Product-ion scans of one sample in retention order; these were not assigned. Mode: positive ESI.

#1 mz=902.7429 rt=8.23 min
m/z, int
902.7377, 1.000
867.6995, 0.250
815.6928, 0.245
743.5812, 0.114
573.4833, 0.100
885.7096, 0.095
613.4747, 0.088
849.6910, 0.064
587.4595, 0.061
611.4604, 0.059
589.4825, 0.053
184.0728, 0.036
575.4996, 0.036
629.4673, 0.033
884.7156, 0.023
277.2143, 0.020
585.4471, 0.018
591.4966, 0.017
489.3542, 0.013
491.3729, 0.012
767.6149, 0.012
577.5128, 0.012

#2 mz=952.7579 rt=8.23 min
m/z, int
952.7490, 1.000
917.7190, 0.195
575.4995, 0.168
899.7067, 0.152
935.7203, 0.068
661.4798, 0.045
637.4797, 0.038
793.6039, 0.032
615.4894, 0.025
601.5165, 0.021
589.4932, 0.020
635.4657, 0.018
573.4982, 0.016
934.7290, 0.015
807.6404, 0.013
935.7578, 0.013
613.4952, 0.013
623.5100, 0.013
591.4924, 0.012
949.6816, 0.012
600.4989, 0.010
769.6245, 0.009

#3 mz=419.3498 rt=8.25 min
m/z, int
107.0502, 1.000
149.0236, 0.944
149.0587, 0.944
167.0662, 0.699
402.3521, 0.310
293.1713, 0.199
167.0398, 0.100

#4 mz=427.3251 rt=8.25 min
m/z, int
427.3277, 1.000
418.3292, 0.315
264.2698, 0.239
240.0365, 0.114
357.0446, 0.093
180.9559, 0.066
162.9473, 0.063
185.1141, 0.050
295.2006, 0.042
343.0203, 0.023
184.0666, 0.017

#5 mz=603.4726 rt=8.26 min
m/z, int
369.3484, 1.000
603.4734, 0.364
161.1280, 0.110
235.1353, 0.082

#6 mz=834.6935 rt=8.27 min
m/z, int
561.4133, 1.000
535.3984, 0.831
577.5188, 0.548
805.1379, 0.497
632.6351, 0.349
614.6214, 0.214
184.0753, 0.151
805.6432, 0.126
517.4022, 0.112
799.6245, 0.103
817.6380, 0.097
817.6606, 0.096
369.3580, 0.091
543.3923, 0.089
831.9929, 0.083
794.5868, 0.081
799.6545, 0.076
518.8549, 0.072
781.6320, 0.071
493.3782, 0.071
223.1368, 0.069
392.3873, 0.066

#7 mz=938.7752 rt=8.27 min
m/z, int
391.2838, 1.000
548.5008, 0.604
475.4139, 0.343
419.3496, 0.165
149.0224, 0.112
903.7074, 0.093
885.7083, 0.093
408.3132, 0.072
531.4806, 0.066
279.1620, 0.065
369.3435, 0.047
577.5169, 0.046
921.7092, 0.046
167.0334, 0.045
261.1447, 0.043
880.6870, 0.041

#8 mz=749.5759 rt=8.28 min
m/z, int
370.3546, 1.000
397.3856, 0.966
714.5878, 0.903
749.5695, 0.808
369.3553, 0.799
398.3964, 0.604
448.3244, 0.495
732.6062, 0.422
398.3722, 0.352
383.3642, 0.331
732.6606, 0.281
161.1323, 0.248
452.3446, 0.221
731.6696, 0.211
384.3701, 0.204
175.1443, 0.172
59.0624, 0.150
201.1612, 0.147
317.2064, 0.139
204.1801, 0.111
382.3545, 0.102
382.3793, 0.102

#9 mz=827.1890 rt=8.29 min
m/z, int
815.6964, 1.000
816.7031, 0.711
827.1885, 0.594
184.0741, 0.490
778.6110, 0.232
654.6128, 0.216
779.6177, 0.199
797.6774, 0.080
655.6265, 0.061
809.6112, 0.061
817.6497, 0.047
779.5844, 0.045
810.6246, 0.044

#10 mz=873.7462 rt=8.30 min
m/z, int
815.6979, 1.000
184.0729, 0.138

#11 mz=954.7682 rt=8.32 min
m/z, int
954.7556, 1.000
919.7341, 0.203
901.7224, 0.113
575.4990, 0.045
663.4943, 0.036
601.5153, 0.034
577.5189, 0.033
937.7368, 0.027
769.6048, 0.022
576.5062, 0.019
795.6008, 0.017
639.5007, 0.016
819.6534, 0.014
603.5317, 0.013
613.4857, 0.013
487.3371, 0.012
937.7076, 0.011
936.7144, 0.010
936.7433, 0.010
590.4915, 0.009
589.4849, 0.009
809.6763, 0.009

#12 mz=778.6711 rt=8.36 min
m/z, int
479.3713, 1.000
505.3866, 0.954
761.6261, 0.300
577.5173, 0.277
603.5330, 0.152
369.3510, 0.132
743.6180, 0.100
589.5159, 0.042
491.3714, 0.040

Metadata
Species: Rattus norvegicus
Method: reversed phase LC-QTOF
Treatment: ad libitum feeding
Material: plasma
Time: 52 weeks of diet
Genotype: low capacity runner
Feeding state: Fed
Data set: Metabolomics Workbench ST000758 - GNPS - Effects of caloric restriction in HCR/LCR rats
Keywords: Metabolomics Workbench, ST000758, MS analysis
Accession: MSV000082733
